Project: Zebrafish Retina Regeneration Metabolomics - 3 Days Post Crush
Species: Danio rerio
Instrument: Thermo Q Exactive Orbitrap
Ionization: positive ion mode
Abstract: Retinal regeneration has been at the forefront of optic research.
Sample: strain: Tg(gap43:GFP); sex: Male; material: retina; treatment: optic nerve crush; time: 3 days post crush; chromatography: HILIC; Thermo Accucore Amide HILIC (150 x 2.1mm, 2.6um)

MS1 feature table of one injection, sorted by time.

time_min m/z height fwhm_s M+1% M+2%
5.77 769.921 2.5e5 7 - -
5.77 939.890 2.4e5 9 - -
5.77 741.439 2.3e5 12 - -
5.77 928.868 2.3e5 8 - -
5.77 849.859 2.0e5 5 - -
5.77 696.423 2.0e5 7 - -
5.77 283.224 1.7e5 15 - -
5.79 599.953 3.0e6 10 10 -
5.79 509.923 2.7e6 6 12 -
5.79 667.941 2.4e6 10 15 -
5.79 262.165 2.2e6 10 16 -
5.79 362.926 1.7e6 5 - -
5.79 430.913 1.6e6 5 - -
5.79 735.928 1.2e6 9 - -
5.79 239.089 1.1e6 10 - -
5.79 157.084 1.0e6 14 - -
5.79 146.118 1.0e6 10 - -
5.79 577.910 9.7e5 5 - -
5.79 294.939 9.6e5 5 - -
5.79 170.985 9.0e5 5 - -
5.79 724.907 7.9e5 6 - -
5.79 242.001 7.8e5 8 - -
5.79 169.982 7.4e5 4 - -
5.79 129.052 6.5e5 22 - -
5.79 169.990 6.3e5 7 - -
5.79 882.925 5.3e5 8 - -
5.79 309.988 4.9e5 5 - -
5.79 498.901 4.6e5 8 - -
5.79 713.885 4.5e5 5 - -
5.79 309.047 3.8e5 6 - -
5.79 377.034 3.2e5 9 - -
5.79 171.099 3.2e5 12 - -
5.79 871.902 3.1e5 13 - -
5.79 566.888 2.8e5 7 - -
5.79 148.007 2.7e5 7 - -
5.79 775.433 2.6e5 10 - -
5.79 764.411 2.5e5 7 - -
5.79 789.486 2.2e5 13 - -
5.79 199.996 2.0e5 7 - -
5.79 187.996 1.7e5 5 - -
5.79 136.073 1.6e5 17 - -
5.80 231.055 9.2e5 9 - -
5.80 533.962 6.4e5 10 - -
5.80 160.129 5.8e5 6 - -
5.80 179.005 4.7e5 6 - -
5.80 296.009 4.4e5 9 - -
5.80 375.018 4.3e5 7 - -
5.80 156.032 3.9e5 7 - -
5.80 780.943 3.5e5 12 - -
5.80 388.997 2.8e5 8 - -
5.80 211.069 2.8e5 7 - -
5.80 662.429 2.1e5 5 - -
5.80 170.079 1.9e5 8 - -
5.80 789.514 1.6e5 10 - -
5.80 189.087 1.5e5 6 - -
5.80 211.105 1.4e5 4 - -
5.80 317.982 1.4e5 8 - -
5.80 74.215 1.3e5 5 - -
5.82 678.963 2.2e6 9 16 15
5.82 746.950 1.7e6 10 14 18
5.82 85.029 1.7e6 3 - -
5.82 216.022 1.5e6 8 - -
5.82 431.006 1.2e6 8 - -
5.82 127.021 1.2e6 9 - -
5.82 220.019 1.0e6 7 - -
5.82 566.980 5.1e5 7 - -
5.82 225.121 4.6e5 6 - -
5.82 662.476 4.5e5 5 - -
5.82 189.123 3.6e5 6 - -
5.82 713.977 3.4e5 6 - -
5.82 206.139 3.1e5 9 - -
5.82 173.080 2.8e5 8 - -
5.84 442.027 3.0e6 6 7 8
5.84 171.113 2.8e6 8 11 -
5.84 610.975 2.4e6 9 9 15
5.84 108.012 2.4e6 7 - -
5.84 295.000 1.9e6 12 - -
5.84 145.049 1.8e6 4 - -
5.84 510.015 1.5e6 6 11 -
5.84 657.011 1.3e6 6 - -
5.84 578.002 1.2e6 6 - -
5.84 69.034 1.0e6 7 - -
5.84 441.997 9.9e5 8 - -
5.84 198.037 9.4e5 7 - -
5.84 273.080 9.1e5 6 - -
5.84 724.999 8.9e5 6 - -
5.84 825.959 8.4e5 8 - -
5.84 204.131 8.0e5 6 - -
5.84 398.033 7.0e5 5 - -
5.84 204.092 6.9e5 4 - -
5.84 420.076 6.9e5 6 - -
5.84 273.018 6.4e5 6 - -
5.84 70.066 6.2e5 8 - -
5.84 127.019 5.8e5 9 - -
5.84 105.068 5.4e5 7 - -
5.84 307.031 5.3e5 7 - -
5.84 204.151 4.7e5 4 - -
5.84 212.103 4.1e5 5 - -
5.84 736.020 4.1e5 5 - -
5.84 628.482 3.9e5 4 - -
5.84 241.129 3.6e5 7 - -
5.84 176.055 3.5e5 5 - -
5.84 667.986 3.4e5 3 - -
5.84 792.986 3.1e5 5 - -
5.84 454.027 2.8e5 6 - -
5.84 269.068 2.8e5 5 - -
5.84 351.996 2.7e5 7 - -
5.84 158.045 2.4e5 5 - -
5.84 134.045 2.4e5 5 - -
5.84 441.089 2.4e5 5 - -
5.84 178.014 2.3e5 7 - -
5.84 769.968 2.3e5 4 - -
5.84 87.723 2.0e5 12 - -
5.84 353.067 1.7e5 5 - -
5.84 284.295 1.7e5 21 - -
5.84 87.719 1.7e5 13 - -
5.84 703.047 1.6e5 5 - -
5.84 110.007 1.4e5 7 - -
5.86 251.036 2.2e6 7 - -
5.86 182.115 1.3e6 7 - -
5.86 589.024 9.4e5 5 - -
5.86 420.015 7.8e5 6 - -
5.86 180.102 7.0e5 7 - -
5.86 465.975 6.9e5 9 - -
5.86 757.972 6.2e5 12 - -
5.86 804.008 5.1e5 5 - -
5.86 893.946 3.8e5 9 - -
5.86 532.969 3.8e5 12 - -
5.86 601.949 3.1e5 10 - -
5.86 635.060 2.9e5 4 - -
5.86 871.994 2.8e5 5 - -
5.86 208.069 2.4e5 13 - -
5.86 206.055 2.2e5 9 - -
5.86 815.937 2.1e5 7 83 -
5.86 588.978 2.1e5 6 - -
5.86 130.050 2.1e5 4 - -
5.86 588.993 1.9e5 5 - -
5.86 224.139 1.9e5 8 - -
5.86 133.105 1.8e5 7 - -
5.87 167.031 2.9e6 9 6 -
5.87 85.029 2.3e6 5 - -
5.87 205.120 2.0e6 8 11 -
5.87 145.050 1.7e6 4 - -
5.87 294.092 1.1e6 7 - -
5.87 126.025 1.0e6 6 - -
5.87 498.993 7.1e5 7 - -
5.87 373.101 6.7e5 6 - -
5.87 100.112 5.6e5 19 - -
5.87 203.052 5.5e5 10 - -
5.87 102.092 5.3e5 9 - -
5.87 218.139 4.2e5 9 - -
5.87 123.042 4.2e5 7 - -
5.87 126.025 4.2e5 4 - -
5.87 101.060 2.5e5 15 - -
5.87 351.150 2.3e5 5 - -
5.87 149.001 2.2e5 8 - -
5.87 634.967 2.1e5 7 - -
5.87 87.719 2.1e5 12 - -
5.87 285.079 2.1e5 5 - -
5.87 153.122 2.0e5 9 - -
5.87 80.965 1.9e5 8 - -
5.87 172.152 1.6e5 20 - -
5.89 430.913 1.1e6 4 - -
5.89 341.067 1.1e6 7 - -
5.89 148.097 7.7e5 8 - -
5.89 419.984 3.2e5 5 - -
5.89 217.105 1.3e5 12 - -
5.91 184.094 1.3e6 4 - -
5.91 130.086 8.8e5 8 - -
5.91 160.037 5.6e5 4 - -
5.91 301.110 1.9e5 5 - -
5.91 87.092 1.5e5 20 - -
5.93 245.161 2.2e6 5 10 -
5.93 138.055 2.0e6 5 9 -
5.93 229.155 1.6e6 13 12 -
5.93 152.118 1.6e6 14 - -
5.93 244.140 3.7e5 5 - -
5.93 173.081 3.6e5 10 - -
5.93 270.315 1.9e5 23 - -
5.93 200.068 1.8e5 4 - -
5.93 176.079 1.8e5 5 - -
5.93 149.978 1.7e5 17 - -
5.93 223.173 1.4e5 17 - -
5.94 79.022 1.5e6 21 - -
5.94 176.128 1.0e6 8 9 -
5.94 157.097 8.4e5 8 - -
5.94 158.964 5.0e5 8 - -
5.94 117.139 2.2e5 34 - -
5.94 302.136 1.7e5 4 - -
5.94 216.084 1.7e5 6 - -
5.94 116.017 1.5e5 22 - -
5.96 154.097 1.1e6 7 8 -
5.96 165.991 4.2e5 9 - -
5.96 172.133 1.6e5 15 - -
5.98 367.150 9.1e5 5 21 -
5.98 389.132 5.9e5 5 27 -
5.98 230.096 3.9e5 5 - -
5.98 252.078 3.6e5 5 - -
5.98 122.027 2.5e5 15 - -
5.98 411.114 2.3e5 5 - -
